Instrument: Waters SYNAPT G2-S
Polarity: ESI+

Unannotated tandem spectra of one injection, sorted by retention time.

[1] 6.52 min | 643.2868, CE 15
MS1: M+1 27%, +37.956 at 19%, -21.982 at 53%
mz:286.9906, int:12
mz:461.1873, int:11
mz:463.2185, int:21
mz:465.2297, int:16
mz:465.2412, int:14
mz:523.1159, int:12
mz:569.1561, int:14
mz:584.1412, int:8
mz:585.1381, int:12
mz:586.1460, int:9
mz:614.1525, int:8
mz:615.1594, int:15
mz:616.1628, int:8
mz:643.2912, int:100

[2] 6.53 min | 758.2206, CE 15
mz:147.0654, int:21
mz:147.0688, int:11
mz:184.0733, int:73
mz:207.0330, int:18
mz:221.0829, int:33
mz:267.0002, int:11
mz:281.0515, int:100
mz:282.0515, int:42
mz:283.0500, int:13
mz:326.9654, int:14
mz:341.0167, int:48
mz:342.0173, int:16
mz:355.0692, int:16
mz:356.0703, int:10

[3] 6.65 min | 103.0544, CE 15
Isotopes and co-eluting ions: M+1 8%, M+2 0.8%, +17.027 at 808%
mz:102.0441, int:15
mz:102.0485, int:9
mz:103.0551, int:100

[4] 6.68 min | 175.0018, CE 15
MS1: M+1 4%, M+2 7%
mz:101.0155, int:48
mz:107.0617, int:100
mz:112.0227, int:58
mz:115.0504, int:43
mz:121.0727, int:38
mz:133.0652, int:88
mz:137.0424, int:90
mz:149.1068, int:65
mz:161.1088, int:55

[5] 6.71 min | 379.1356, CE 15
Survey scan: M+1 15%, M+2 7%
mz:126.0248, int:32
mz:127.0323, int:7
mz:185.0981, int:100
mz:186.1002, int:6
mz:379.1357, int:12

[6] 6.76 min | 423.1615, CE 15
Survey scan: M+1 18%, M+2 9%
mz:103.0533, int:24
mz:159.1180, int:19
mz:165.9317, int:20
mz:173.0924, int:19
mz:233.0347, int:21
mz:240.1028, int:24
mz:286.2474, int:22
mz:296.1291, int:21
mz:322.3036, int:27
mz:324.3276, int:43
mz:325.2630, int:22
mz:356.1700, int:21
mz:356.9203, int:28
mz:423.1626, int:100

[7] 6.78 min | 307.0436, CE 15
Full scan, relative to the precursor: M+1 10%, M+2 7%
mz:112.0093, int:54
mz:129.0153, int:48
mz:130.0668, int:100
mz:133.8308, int:65
mz:158.0840, int:86
mz:164.1050, int:55
mz:169.0760, int:68
mz:175.0015, int:49
mz:177.1569, int:44
mz:181.0968, int:43
mz:204.1389, int:50
mz:244.1112, int:53
mz:262.1810, int:63
mz:305.3797, int:58

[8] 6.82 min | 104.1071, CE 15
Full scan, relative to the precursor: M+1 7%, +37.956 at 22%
mz:103.0555, int:9
mz:104.1071, int:100

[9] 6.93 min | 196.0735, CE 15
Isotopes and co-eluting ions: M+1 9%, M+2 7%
mz:107.0536, int:19
mz:109.0722, int:12
mz:111.0569, int:31
mz:120.0794, int:16
mz:122.0611, int:14
mz:131.0557, int:13
mz:141.0692, int:10
mz:164.8146, int:11
mz:166.0669, int:12
mz:196.0737, int:100

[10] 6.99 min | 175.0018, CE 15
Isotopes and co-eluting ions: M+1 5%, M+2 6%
mz:103.0946, int:35
mz:107.0347, int:60
mz:108.0807, int:42
mz:118.0680, int:29
mz:119.0351, int:31
mz:119.0877, int:53
mz:120.0623, int:32
mz:128.0520, int:27
mz:132.0461, int:48
mz:134.0438, int:32
mz:135.0299, int:37
mz:137.0471, int:94
mz:157.0506, int:47
mz:161.0562, int:100

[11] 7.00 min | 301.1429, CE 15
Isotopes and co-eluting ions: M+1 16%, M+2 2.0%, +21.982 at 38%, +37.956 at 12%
mz:108.0109, int:11
mz:124.0439, int:8
mz:140.0405, int:18
mz:140.0700, int:9
mz:142.0528, int:9
mz:157.0992, int:10
mz:170.0493, int:33
mz:176.0996, int:10
mz:200.0624, int:7
mz:212.2372, int:100
mz:213.2260, int:10
mz:213.2353, int:7
mz:213.2404, int:18
mz:219.0873, int:8

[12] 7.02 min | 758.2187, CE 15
mz:147.0657, int:10
mz:184.0729, int:100
mz:207.0327, int:17
mz:221.0846, int:16
mz:281.0493, int:48
mz:282.0552, int:12
mz:283.0481, int:14
mz:299.1382, int:23
mz:326.9642, int:13
mz:341.0157, int:33
mz:342.0174, int:13
mz:355.0691, int:10
mz:457.1609, int:13
mz:475.1713, int:44

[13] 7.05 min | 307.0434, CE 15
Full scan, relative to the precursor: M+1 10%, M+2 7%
mz:100.0776, int:36
mz:104.8815, int:41
mz:127.0390, int:45
mz:171.2090, int:44
mz:174.0926, int:39
mz:175.0013, int:100
mz:178.9650, int:38
mz:181.0118, int:35
mz:186.2383, int:40
mz:229.2147, int:34
mz:237.2238, int:38
mz:271.0158, int:35
mz:278.8111, int:37
mz:284.9229, int:41

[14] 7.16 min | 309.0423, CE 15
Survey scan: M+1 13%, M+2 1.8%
mz:166.0342, int:7
mz:166.0840, int:100
mz:167.0874, int:5
mz:180.0982, int:5

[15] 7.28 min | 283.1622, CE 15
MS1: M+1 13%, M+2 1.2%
mz:140.0682, int:30
mz:144.1021, int:31
mz:166.0840, int:100
mz:167.0880, int:8

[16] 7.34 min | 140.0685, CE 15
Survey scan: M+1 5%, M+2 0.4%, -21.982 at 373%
mz:102.0554, int:47
mz:132.0462, int:42
mz:140.0684, int:100
mz:140.0722, int:62

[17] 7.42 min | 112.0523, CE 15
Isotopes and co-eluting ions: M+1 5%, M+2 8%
mz:111.0188, int:100

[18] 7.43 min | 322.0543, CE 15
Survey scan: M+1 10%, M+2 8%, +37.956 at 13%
mz:112.9794, int:54
mz:118.0845, int:57
mz:120.0078, int:39
mz:164.9561, int:39
mz:230.0579, int:46
mz:237.9626, int:43
mz:249.1193, int:45
mz:261.1292, int:45
mz:281.0538, int:83
mz:281.3057, int:67
mz:282.0548, int:40
mz:287.1700, int:39
mz:303.1916, int:52
mz:322.0534, int:100

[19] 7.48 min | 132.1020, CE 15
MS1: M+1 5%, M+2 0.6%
mz:117.0597, int:24
mz:117.1246, int:23
mz:120.9986, int:26
mz:127.9557, int:39
mz:132.0999, int:100

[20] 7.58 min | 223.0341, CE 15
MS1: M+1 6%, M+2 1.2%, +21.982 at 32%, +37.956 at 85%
mz:105.1105, int:46
mz:132.0812, int:61
mz:134.0577, int:41
mz:138.9577, int:43
mz:149.1068, int:37
mz:152.0622, int:38
mz:153.0727, int:85
mz:156.0701, int:50
mz:164.0619, int:61
mz:169.0798, int:91
mz:178.1180, int:100
mz:203.9925, int:41
mz:207.0312, int:39
mz:210.1151, int:41

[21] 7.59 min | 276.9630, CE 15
mz:128.0635, int:10
mz:154.0768, int:5
mz:171.0365, int:9
mz:173.0482, int:4
mz:173.0522, int:11
mz:183.0360, int:9
mz:201.0458, int:100
mz:202.0483, int:8

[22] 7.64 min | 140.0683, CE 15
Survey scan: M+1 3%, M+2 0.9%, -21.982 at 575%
mz:128.0500, int:100

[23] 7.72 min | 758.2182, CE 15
mz:147.0652, int:15
mz:184.0739, int:98
mz:207.0338, int:23
mz:221.0788, int:13
mz:221.0855, int:32
mz:266.9978, int:20
mz:281.0469, int:35
mz:281.0525, int:100
mz:282.0511, int:14
mz:326.9656, int:23
mz:341.0137, int:44
mz:342.0144, int:19
mz:359.0284, int:16
mz:415.0319, int:43

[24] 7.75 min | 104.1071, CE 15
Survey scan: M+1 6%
mz:100.8575, int:4
mz:104.1062, int:100

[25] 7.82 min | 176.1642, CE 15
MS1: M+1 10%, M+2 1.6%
mz:102.9512, int:80
mz:107.0831, int:41
mz:125.0500, int:98
mz:130.8332, int:39
mz:133.8971, int:34
mz:134.8550, int:41
mz:147.0536, int:63
mz:148.0749, int:51
mz:154.0035, int:80
mz:162.1284, int:39
mz:176.1622, int:100

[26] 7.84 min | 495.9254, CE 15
mz:125.0005, int:17
mz:128.9546, int:12
mz:183.9757, int:16
mz:184.0733, int:100
mz:184.0794, int:18
mz:185.9599, int:73
mz:186.0788, int:19
mz:201.9332, int:36
mz:203.9303, int:12
mz:254.1568, int:17
mz:332.9616, int:12
mz:399.9715, int:16
mz:420.0901, int:15
mz:420.1826, int:12

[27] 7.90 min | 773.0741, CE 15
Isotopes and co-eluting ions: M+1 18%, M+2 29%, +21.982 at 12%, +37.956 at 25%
mz:148.0040, int:100
mz:273.0182, int:59
mz:274.0192, int:4
mz:398.0316, int:54
mz:399.0326, int:4
mz:400.0305, int:8
mz:523.0448, int:19

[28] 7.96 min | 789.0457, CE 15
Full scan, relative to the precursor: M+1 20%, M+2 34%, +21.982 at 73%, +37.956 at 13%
mz:163.9776, int:88
mz:165.9750, int:8
mz:288.9816, int:40
mz:288.9920, int:33
mz:290.9868, int:9
mz:414.0005, int:100
mz:414.9960, int:8
mz:415.0088, int:5
mz:415.9872, int:5
mz:415.9966, int:11
mz:416.0074, int:5
mz:539.0052, int:5
mz:539.0222, int:20
mz:541.0125, int:4

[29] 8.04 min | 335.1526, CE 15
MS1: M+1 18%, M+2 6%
mz:108.0439, int:43
mz:109.0518, int:17
mz:110.0611, int:23
mz:125.0155, int:10
mz:127.0322, int:99
mz:152.0705, int:21
mz:194.0260, int:10
mz:208.0375, int:10
mz:217.0436, int:10
mz:258.0720, int:24
mz:276.0783, int:100
mz:276.0849, int:40
mz:277.0844, int:8
mz:335.1515, int:56

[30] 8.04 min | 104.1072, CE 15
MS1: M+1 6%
mz:104.1070, int:100

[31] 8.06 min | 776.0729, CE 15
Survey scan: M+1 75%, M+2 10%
mz:148.0041, int:100
mz:149.0074, int:6
mz:149.9996, int:22
mz:273.0195, int:55
mz:274.0221, int:7
mz:275.0152, int:25
mz:398.0318, int:31
mz:399.0357, int:6
mz:400.0276, int:30
mz:401.0305, int:8
mz:523.0551, int:5
mz:525.0411, int:13
mz:525.0502, int:4

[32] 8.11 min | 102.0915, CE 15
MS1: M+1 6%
mz:102.0913, int:100

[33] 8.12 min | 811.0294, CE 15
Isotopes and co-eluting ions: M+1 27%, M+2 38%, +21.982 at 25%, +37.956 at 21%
mz:185.9599, int:100
mz:187.9554, int:9
mz:310.9714, int:45
mz:310.9825, int:6
mz:435.9863, int:50
mz:436.9897, int:8
mz:437.9812, int:6
mz:560.9995, int:7
mz:686.0094, int:6

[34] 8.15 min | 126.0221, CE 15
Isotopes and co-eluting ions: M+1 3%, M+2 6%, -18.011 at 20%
mz:101.9403, int:100
mz:115.0695, int:89
mz:126.0222, int:68

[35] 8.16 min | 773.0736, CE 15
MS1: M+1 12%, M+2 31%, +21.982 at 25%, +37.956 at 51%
mz:148.0043, int:100
mz:273.0182, int:62
mz:274.0215, int:6
mz:398.0314, int:54
mz:399.0356, int:7
mz:400.0268, int:8
mz:523.0452, int:26
mz:525.0413, int:5

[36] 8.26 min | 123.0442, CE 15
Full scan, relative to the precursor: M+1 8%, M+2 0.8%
mz:109.0763, int:49
mz:123.0448, int:100

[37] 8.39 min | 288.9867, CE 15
mz:100.0071, int:11
mz:161.9511, int:4
mz:163.9690, int:100
mz:168.0378, int:4
mz:178.0574, int:5
mz:288.9865, int:4

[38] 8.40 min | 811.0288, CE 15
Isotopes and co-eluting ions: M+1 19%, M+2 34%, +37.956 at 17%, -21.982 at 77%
mz:126.0231, int:5
mz:185.9594, int:100
mz:187.9567, int:13
mz:310.9723, int:83
mz:312.9625, int:6
mz:312.9702, int:5
mz:435.9862, int:63
mz:437.9844, int:12
mz:561.0015, int:8

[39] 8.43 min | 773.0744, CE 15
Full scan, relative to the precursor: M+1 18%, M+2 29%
mz:148.0041, int:100
mz:273.0181, int:65
mz:275.0138, int:5
mz:398.0323, int:54
mz:400.0289, int:7
mz:523.0458, int:22

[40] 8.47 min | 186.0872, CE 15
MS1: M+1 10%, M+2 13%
mz:100.0230, int:40
mz:113.0046, int:52
mz:116.0718, int:39
mz:127.0340, int:89
mz:140.0806, int:89
mz:141.0880, int:40
mz:144.1382, int:47
mz:145.9742, int:51
mz:146.0623, int:100
mz:158.0990, int:41
mz:168.0725, int:40
mz:171.1489, int:37
mz:173.0818, int:33
mz:186.0835, int:60

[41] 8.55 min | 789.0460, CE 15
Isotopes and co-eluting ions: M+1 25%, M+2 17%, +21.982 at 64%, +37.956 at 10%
mz:163.9784, int:80
mz:165.9773, int:7
mz:288.9812, int:23
mz:288.9893, int:62
mz:414.0000, int:100
mz:415.0001, int:8
mz:415.9884, int:5
mz:415.9963, int:12
mz:416.0083, int:6
mz:539.0196, int:17
mz:541.0158, int:6

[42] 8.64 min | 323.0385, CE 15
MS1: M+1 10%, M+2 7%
mz:127.0339, int:54
mz:146.0602, int:51
mz:147.9906, int:58
mz:149.0720, int:100
mz:149.0776, int:80
mz:172.1110, int:48
mz:174.2172, int:49
mz:176.1092, int:48
mz:179.0870, int:45
mz:181.0416, int:56
mz:191.0865, int:46
mz:203.1190, int:55
mz:245.1641, int:57
mz:279.1327, int:63

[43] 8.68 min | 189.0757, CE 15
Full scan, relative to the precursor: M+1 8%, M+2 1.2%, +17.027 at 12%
mz:102.0904, int:100
mz:127.0533, int:39
mz:133.0890, int:37
mz:135.0945, int:53
mz:142.0666, int:49
mz:143.0698, int:65
mz:146.0298, int:43
mz:148.1070, int:45
mz:152.0561, int:45
mz:160.0766, int:39
mz:162.0889, int:49
mz:170.0585, int:39
mz:170.0841, int:39
mz:176.1062, int:53

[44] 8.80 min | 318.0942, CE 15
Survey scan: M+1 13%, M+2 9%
mz:110.0604, int:56
mz:111.0249, int:59
mz:156.0683, int:87
mz:158.0930, int:54
mz:168.0820, int:78
mz:172.0721, int:66
mz:173.1077, int:59
mz:185.8124, int:100
mz:189.0627, int:68
mz:243.9638, int:65
mz:246.1455, int:59
mz:261.1946, int:57
mz:275.1711, int:69
mz:299.0628, int:60

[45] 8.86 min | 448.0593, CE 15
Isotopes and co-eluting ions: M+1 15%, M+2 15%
mz:120.0815, int:1
mz:124.0758, int:1
mz:134.0972, int:1
mz:137.0245, int:1
mz:184.9869, int:1
mz:277.0068, int:1
mz:284.8698, int:1
mz:321.8537, int:1
mz:373.0303, int:1
mz:391.0440, int:1
mz:424.8549, int:1
mz:432.1723, int:1
mz:433.2202, int:1
mz:448.0596, int:100

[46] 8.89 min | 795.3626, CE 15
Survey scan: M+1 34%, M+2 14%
mz:635.3168, int:4
mz:636.3160, int:2
mz:663.3078, int:5
mz:664.3049, int:1
mz:681.3188, int:10
mz:682.3218, int:3
mz:706.3447, int:3
mz:706.3596, int:4
mz:707.3511, int:3
mz:778.3331, int:15
mz:778.3482, int:4
mz:779.3362, int:8
mz:780.3307, int:4
mz:795.3622, int:100

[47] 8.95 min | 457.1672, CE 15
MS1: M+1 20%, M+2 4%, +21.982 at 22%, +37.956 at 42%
mz:113.1074, int:9
mz:127.0325, int:27
mz:184.0903, int:100
mz:185.0967, int:24
mz:186.1056, int:38
mz:230.0958, int:20
mz:310.1149, int:13
mz:326.1096, int:9

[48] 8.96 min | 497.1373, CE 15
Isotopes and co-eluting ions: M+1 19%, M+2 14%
mz:127.0323, int:6
mz:164.9885, int:24
mz:180.9830, int:16
mz:186.1058, int:23
mz:194.0153, int:5
mz:208.9778, int:5
mz:209.0382, int:5
mz:224.0617, int:8
mz:268.0514, int:100
mz:269.0537, int:11
mz:270.0480, int:11

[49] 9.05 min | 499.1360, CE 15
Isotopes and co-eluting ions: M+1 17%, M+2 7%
mz:127.0319, int:9
mz:164.9882, int:24
mz:166.9838, int:19
mz:166.9884, int:14
mz:180.9825, int:15
mz:182.9807, int:23
mz:186.1059, int:29
mz:187.1068, int:11
mz:188.1016, int:8
mz:211.0347, int:7
mz:226.0601, int:9
mz:268.0515, int:77
mz:269.0530, int:27
mz:270.0487, int:100

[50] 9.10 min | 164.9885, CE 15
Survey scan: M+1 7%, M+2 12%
mz:108.0812, int:39
mz:118.0846, int:100
mz:121.0484, int:39
mz:122.0701, int:59
mz:149.1041, int:44
mz:151.0185, int:46
mz:151.0532, int:90
mz:152.0020, int:51

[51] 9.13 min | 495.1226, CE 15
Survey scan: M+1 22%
mz:164.9882, int:42
mz:180.9836, int:18
mz:186.1058, int:33
mz:207.0225, int:41
mz:222.0455, int:12
mz:223.0554, int:10
mz:224.0618, int:18
mz:268.0511, int:100
mz:269.0538, int:10
mz:304.9923, int:52
mz:320.9874, int:42
mz:376.9756, int:10
mz:392.0597, int:30
mz:408.0536, int:31

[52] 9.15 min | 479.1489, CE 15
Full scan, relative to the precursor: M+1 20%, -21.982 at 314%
mz:149.0140, int:71
mz:165.0090, int:23
mz:178.0413, int:21
mz:186.1062, int:38
mz:191.0489, int:71
mz:192.0568, int:10
mz:207.0804, int:14
mz:208.0898, int:12
mz:252.0766, int:35
mz:289.0180, int:100
mz:290.0203, int:16
mz:305.0128, int:45
mz:376.0843, int:17
mz:392.0857, int:13

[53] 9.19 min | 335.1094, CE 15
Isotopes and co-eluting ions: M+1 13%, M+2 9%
mz:101.0046, int:21
mz:112.0474, int:17
mz:144.0432, int:19
mz:144.0835, int:24
mz:154.0873, int:16
mz:162.0577, int:100
mz:215.1580, int:20
mz:233.1656, int:19
mz:241.2703, int:30
mz:248.1490, int:22
mz:261.2669, int:18
mz:262.0942, int:18
mz:263.1142, int:22
mz:291.2682, int:17

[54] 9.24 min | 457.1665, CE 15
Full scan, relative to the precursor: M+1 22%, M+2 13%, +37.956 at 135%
mz:113.1069, int:7
mz:184.0903, int:100
mz:185.0964, int:26
mz:186.1063, int:5
mz:310.1148, int:18
mz:326.1079, int:11
mz:366.4088, int:6

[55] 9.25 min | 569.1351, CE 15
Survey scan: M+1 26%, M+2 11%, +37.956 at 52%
mz:126.0243, int:20
mz:135.1194, int:34
mz:162.0263, int:17
mz:176.8739, int:100
mz:178.8715, int:31
mz:201.9315, int:21
mz:355.2546, int:29
mz:363.9884, int:18
mz:366.0502, int:24
mz:386.1261, int:20
mz:475.6951, int:18
mz:478.2049, int:21
mz:479.5441, int:21
mz:509.1820, int:19

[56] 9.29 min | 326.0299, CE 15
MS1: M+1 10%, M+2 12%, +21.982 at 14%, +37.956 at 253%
mz:110.0367, int:6
mz:119.0447, int:8
mz:122.0651, int:7
mz:189.1675, int:6
mz:210.0429, int:7
mz:241.9879, int:100
mz:242.1727, int:7
mz:243.9854, int:13
mz:246.1135, int:6
mz:250.8389, int:6
mz:271.9980, int:7
mz:290.0024, int:10
mz:290.0123, int:44
mz:291.0125, int:6

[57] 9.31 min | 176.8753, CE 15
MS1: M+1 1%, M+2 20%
mz:117.0547, int:55
mz:120.0786, int:50
mz:121.0496, int:48
mz:134.0729, int:93
mz:135.0295, int:45
mz:135.0668, int:38
mz:136.0944, int:58
mz:137.0670, int:38
mz:160.0570, int:60
mz:162.8148, int:65
mz:176.8746, int:100

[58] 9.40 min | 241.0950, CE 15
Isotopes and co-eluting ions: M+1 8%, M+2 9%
mz:112.0424, int:26
mz:137.0721, int:30
mz:138.1268, int:18
mz:142.0512, int:15
mz:144.1003, int:18
mz:156.0606, int:20
mz:158.0125, int:50
mz:160.1165, int:29
mz:168.0994, int:48
mz:184.0883, int:29
mz:196.0974, int:100
mz:197.0986, int:17
mz:199.1268, int:35
mz:213.1604, int:23

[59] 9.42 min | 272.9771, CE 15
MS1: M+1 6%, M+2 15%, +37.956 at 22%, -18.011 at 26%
mz:136.9414, int:100
mz:138.8733, int:29
mz:140.0197, int:30
mz:150.0819, int:36
mz:163.2131, int:36
mz:176.9332, int:57
mz:176.9382, int:48
mz:186.0745, int:32
mz:201.0902, int:38
mz:232.8113, int:86
mz:242.8002, int:42
mz:247.7957, int:37
mz:267.7501, int:36
mz:270.1039, int:36

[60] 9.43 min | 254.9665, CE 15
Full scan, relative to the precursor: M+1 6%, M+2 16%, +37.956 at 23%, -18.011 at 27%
mz:143.0885, int:41
mz:156.0770, int:59
mz:186.0030, int:100
mz:211.2584, int:43
mz:232.8373, int:43
mz:235.0695, int:70
mz:238.2250, int:46
mz:243.1487, int:76

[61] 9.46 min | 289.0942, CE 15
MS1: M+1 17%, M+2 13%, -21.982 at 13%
mz:108.0123, int:19
mz:109.0279, int:25
mz:109.0484, int:15
mz:112.0432, int:19
mz:120.0113, int:16
mz:126.0215, int:65
mz:132.8837, int:15
mz:134.0270, int:13
mz:138.0238, int:63
mz:142.0482, int:13
mz:168.0320, int:100
mz:168.0383, int:26
mz:169.0315, int:13
mz:252.0506, int:13

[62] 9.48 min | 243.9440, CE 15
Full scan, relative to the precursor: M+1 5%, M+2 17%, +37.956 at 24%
mz:100.9406, int:44
mz:104.0767, int:35
mz:128.1121, int:47
mz:146.1566, int:35
mz:147.1798, int:37
mz:150.0958, int:41
mz:151.9570, int:46
mz:172.8052, int:100
mz:178.0811, int:54
mz:181.9654, int:37
mz:196.1317, int:46
mz:202.0668, int:48
mz:211.2029, int:37
mz:238.9751, int:36

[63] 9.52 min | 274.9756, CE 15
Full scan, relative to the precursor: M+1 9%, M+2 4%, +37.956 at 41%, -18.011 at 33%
mz:105.0349, int:5
mz:126.0936, int:4
mz:170.0267, int:5
mz:170.0759, int:5
mz:171.0360, int:18
mz:173.0441, int:5
mz:178.9345, int:4
mz:183.0379, int:14
mz:201.0458, int:100
mz:219.0547, int:12
mz:223.9611, int:5
mz:258.8844, int:9

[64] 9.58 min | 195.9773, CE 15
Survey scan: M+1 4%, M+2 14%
mz:110.0596, int:100
mz:121.6383, int:76

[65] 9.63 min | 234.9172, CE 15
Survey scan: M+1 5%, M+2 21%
mz:105.0345, int:58
mz:120.9686, int:40
mz:130.9358, int:100
mz:137.1110, int:52
mz:145.8925, int:74
mz:157.2018, int:44
mz:159.1942, int:62
mz:160.0078, int:55
mz:161.8663, int:56
mz:173.0674, int:49
mz:202.1629, int:51
mz:206.9290, int:69
mz:221.1540, int:65
mz:230.8827, int:76

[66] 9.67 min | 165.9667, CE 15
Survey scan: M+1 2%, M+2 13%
mz:123.0937, int:77
mz:124.0888, int:100

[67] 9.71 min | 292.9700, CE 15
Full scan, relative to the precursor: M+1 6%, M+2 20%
mz:102.8508, int:56
mz:114.8591, int:37
mz:115.8618, int:37
mz:120.0291, int:36
mz:142.1438, int:32
mz:148.0135, int:53
mz:165.9686, int:55
mz:188.8437, int:32
mz:197.0944, int:100
mz:223.2255, int:76
mz:237.7671, int:40
mz:238.2869, int:51
mz:247.7816, int:34
mz:251.1818, int:31

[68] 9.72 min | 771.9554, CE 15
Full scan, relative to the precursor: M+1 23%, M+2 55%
mz:165.9669, int:100
mz:166.9705, int:4
mz:167.9659, int:9
mz:176.8753, int:31
mz:178.8741, int:6
mz:292.9698, int:53
mz:294.9694, int:10
mz:419.9729, int:18
mz:421.9696, int:4
mz:452.6982, int:4

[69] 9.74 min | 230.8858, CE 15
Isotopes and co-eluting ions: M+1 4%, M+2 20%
mz:102.9358, int:33
mz:119.0361, int:52
mz:122.9251, int:33
mz:132.8862, int:24
mz:134.8805, int:26
mz:140.8911, int:100
mz:143.1417, int:26
mz:160.8777, int:34
mz:184.8867, int:34
mz:186.8952, int:60
mz:186.9013, int:46

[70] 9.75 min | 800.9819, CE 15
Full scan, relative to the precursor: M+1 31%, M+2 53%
mz:176.8748, int:100
mz:178.8745, int:18
mz:314.7876, int:14
mz:412.7629, int:14
mz:452.6981, int:12
mz:454.6994, int:6
mz:590.6148, int:4
mz:701.9735, int:7

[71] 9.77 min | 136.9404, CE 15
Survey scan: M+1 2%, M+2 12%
mz:106.9623, int:28
mz:107.0060, int:23
mz:109.9041, int:41
mz:110.1008, int:60
mz:112.9852, int:60
mz:119.1008, int:27
mz:122.1512, int:100
mz:122.9318, int:28
mz:125.1591, int:27
mz:126.0948, int:29
mz:127.1610, int:42
mz:129.8967, int:37
mz:133.1629, int:24
mz:135.1595, int:31

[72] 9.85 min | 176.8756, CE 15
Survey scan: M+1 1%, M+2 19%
mz:101.0112, int:8
mz:105.0985, int:15
mz:126.8746, int:7
mz:128.0917, int:20
mz:130.9109, int:8
mz:137.0349, int:15
mz:146.9352, int:10
mz:147.0146, int:8
mz:148.9765, int:15
mz:148.9867, int:9
mz:163.0251, int:17
mz:163.8668, int:8
mz:171.8424, int:9
mz:176.8733, int:100

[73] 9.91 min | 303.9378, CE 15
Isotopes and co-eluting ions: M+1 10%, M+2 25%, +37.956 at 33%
mz:100.8729, int:13
mz:122.0591, int:10
mz:135.1074, int:9
mz:150.9234, int:8
mz:171.8244, int:31
mz:182.0463, int:8
mz:185.9541, int:10
mz:212.2393, int:100
mz:213.2408, int:9
mz:226.1243, int:11
mz:243.9103, int:13
mz:262.7989, int:11
mz:290.0743, int:9
mz:290.8793, int:8

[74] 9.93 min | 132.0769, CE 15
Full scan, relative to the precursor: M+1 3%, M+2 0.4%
mz:119.9654, int:36
mz:132.0740, int:27
mz:132.0784, int:100

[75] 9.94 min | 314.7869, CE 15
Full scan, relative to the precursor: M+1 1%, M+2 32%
mz:176.8755, int:100
mz:178.8743, int:20

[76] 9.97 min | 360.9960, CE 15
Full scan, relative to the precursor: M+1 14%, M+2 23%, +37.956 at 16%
mz:120.0915, int:16
mz:124.8366, int:10
mz:133.0692, int:10
mz:166.9494, int:11
mz:200.0692, int:24
mz:208.8243, int:11
mz:234.1290, int:10
mz:241.9534, int:12
mz:268.3011, int:100
mz:269.3081, int:13
mz:279.7108, int:10
mz:302.1758, int:14
mz:329.7258, int:10
mz:360.9936, int:16

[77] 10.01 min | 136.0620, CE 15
mz:119.0352, int:100
mz:136.0594, int:81

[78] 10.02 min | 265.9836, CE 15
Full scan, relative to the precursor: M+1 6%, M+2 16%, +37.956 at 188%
mz:104.0987, int:38
mz:112.0199, int:41
mz:113.0296, int:37
mz:121.0472, int:59
mz:122.0689, int:100
mz:123.0919, int:36
mz:144.0483, int:64
mz:152.0391, int:33
mz:162.0793, int:40
mz:176.0648, int:45
mz:181.1705, int:36
mz:196.1436, int:49
mz:251.1590, int:34
mz:253.1010, int:41

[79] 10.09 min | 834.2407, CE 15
mz:207.0368, int:30
mz:221.0820, int:51
mz:266.9991, int:37
mz:281.0491, int:92
mz:282.0538, int:41
mz:283.0477, int:31
mz:341.0152, int:23
mz:342.0203, int:33
mz:343.0107, int:23
mz:355.0717, int:100
mz:356.0667, int:78
mz:357.0678, int:78
mz:431.0843, int:26
mz:829.4310, int:29

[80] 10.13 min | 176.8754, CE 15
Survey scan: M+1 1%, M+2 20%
mz:104.0475, int:37
mz:110.0715, int:67
mz:121.0897, int:76
mz:129.0688, int:34
mz:133.0748, int:27
mz:161.0777, int:45
mz:163.1183, int:31
mz:176.8740, int:100

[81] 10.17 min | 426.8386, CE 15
mz:122.0704, int:20
mz:136.0612, int:100
mz:154.0984, int:11
mz:159.1184, int:11
mz:163.0970, int:16
mz:175.0508, int:32
mz:175.0578, int:19
mz:176.8697, int:19
mz:176.8754, int:97
mz:184.0759, int:20
mz:208.2016, int:12
mz:231.9329, int:11
mz:289.7032, int:11
mz:341.0225, int:13

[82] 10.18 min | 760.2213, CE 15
mz:147.0675, int:21
mz:176.8759, int:18
mz:184.0727, int:17
mz:207.0346, int:13
mz:221.0846, int:21
mz:281.0502, int:100
mz:282.0481, int:22
mz:283.0488, int:27
mz:341.0136, int:10
mz:341.0218, int:14
mz:342.0207, int:14
mz:343.0079, int:13
mz:343.0160, int:11
mz:355.0665, int:17

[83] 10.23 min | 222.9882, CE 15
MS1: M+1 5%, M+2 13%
mz:109.0735, int:51
mz:132.0326, int:45
mz:136.0184, int:67
mz:151.0854, int:100
mz:152.1075, int:76
mz:153.1141, int:45
mz:160.0943, int:81
mz:167.1579, int:79
mz:170.1127, int:70
mz:178.0860, int:62
mz:178.0947, int:58
mz:206.0827, int:67
mz:207.0251, int:58
mz:208.1677, int:70

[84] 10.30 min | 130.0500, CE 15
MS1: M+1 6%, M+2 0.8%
mz:130.0475, int:100
mz:130.0512, int:83

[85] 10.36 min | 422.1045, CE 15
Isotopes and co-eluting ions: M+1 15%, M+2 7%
mz:130.0671, int:5
mz:149.0637, int:4
mz:170.0788, int:4
mz:206.8846, int:8
mz:208.8870, int:5
mz:229.1223, int:6
mz:248.8963, int:17
mz:249.8971, int:5
mz:250.8923, int:12
mz:250.9043, int:5
mz:342.7439, int:4
mz:365.3127, int:4
mz:422.0994, int:52
mz:422.1061, int:100

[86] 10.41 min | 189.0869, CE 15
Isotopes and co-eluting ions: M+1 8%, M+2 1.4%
mz:104.0496, int:60
mz:107.0514, int:50
mz:116.0262, int:88
mz:119.0341, int:88
mz:126.0678, int:52
mz:128.0485, int:50
mz:129.0285, int:100
mz:144.1397, int:48
mz:146.0588, int:62
mz:153.0934, int:90
mz:160.1082, int:55
mz:165.0713, int:55
mz:177.1154, int:55
mz:189.0892, int:50

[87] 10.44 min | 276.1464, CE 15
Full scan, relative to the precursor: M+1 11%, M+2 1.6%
mz:112.0389, int:7
mz:146.0614, int:7
mz:154.0743, int:5
mz:171.0381, int:8
mz:173.0526, int:9
mz:183.0363, int:8
mz:186.0752, int:5
mz:201.0462, int:100
mz:216.1173, int:5
mz:219.0529, int:5

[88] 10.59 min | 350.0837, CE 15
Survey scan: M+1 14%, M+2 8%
mz:120.0397, int:10
mz:136.0619, int:100
mz:137.0577, int:23
mz:137.0654, int:74
mz:138.0721, int:6
mz:165.0208, int:4

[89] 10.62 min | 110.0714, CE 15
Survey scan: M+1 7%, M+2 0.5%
mz:105.3982, int:14
mz:110.0712, int:100

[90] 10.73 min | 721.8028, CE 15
mz:104.0515, int:26
mz:136.0629, int:100
mz:143.1169, int:30
mz:155.0840, int:18
mz:196.1130, int:31
mz:237.1332, int:19
mz:348.0628, int:40
mz:348.0698, int:20
mz:364.0496, int:24
mz:570.0410, int:17
mz:584.0862, int:21
mz:616.8146, int:22
mz:718.0371, int:17
mz:721.7991, int:34

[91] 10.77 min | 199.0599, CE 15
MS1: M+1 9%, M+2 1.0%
mz:109.0849, int:43
mz:122.0646, int:39
mz:123.0557, int:50
mz:123.0921, int:100
mz:146.0609, int:65
mz:157.0969, int:72
mz:171.0693, int:59
